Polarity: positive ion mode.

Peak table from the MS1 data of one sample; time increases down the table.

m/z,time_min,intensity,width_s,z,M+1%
674.510,17.61,3.6e1,3,-,-
730.726,17.61,3.3e1,7,-,-
533.377,17.62,9.3e1,4,-,-
399.309,17.62,8.1e1,6,-,-
726.648,17.62,7.0e1,8,-,-
385.299,17.62,6.8e1,6,-,-
547.389,17.62,6.0e1,8,-,-
677.668,17.62,4.8e1,5,-,-
694.722,17.62,3.5e1,5,-,-
147.988,17.62,3.0e1,2,-,-
313.239,17.62,1.1e2,20,-,-
554.563,17.62,9.0e1,5,-,-
471.377,17.62,6.5e1,21,-,-
229.145,17.62,6.3e1,3,-,-
610.189,17.62,5.3e1,4,-,-
777.582,17.62,5.1e1,8,-,-
999.308,17.62,3.4e1,7,-,-
503.421,17.63,1.2e2,4,-,-
646.615,17.63,1.1e2,4,-,-
532.473,17.63,1.1e2,5,-,-
555.461,17.63,6.8e1,4,-,-
751.527,17.63,6.0e1,6,-,-
102.091,17.63,6.0e1,6,-,-
385.291,17.63,5.8e1,7,-,-
689.675,17.63,4.2e1,4,-,-
707.512,17.64,7.6e1,5,-,-
637.645,17.64,5.6e1,3,-,-
661.650,17.64,5.4e1,8,-,-
403.310,17.64,4.3e1,6,-,-
315.181,17.64,4.3e1,4,-,-
301.163,17.64,3.8e1,3,-,-
452.407,17.65,1.2e2,11,-,-
480.447,17.65,1.0e2,6,-,-
493.451,17.65,9.9e1,11,-,-
415.306,17.65,9.9e1,30,-,-
659.527,17.65,7.9e1,6,-,-
649.473,17.65,4.7e1,4,-,-
584.504,17.66,1.1e2,6,-,-
561.503,17.66,1.0e2,5,-,-
635.616,17.66,9.0e1,7,-,-
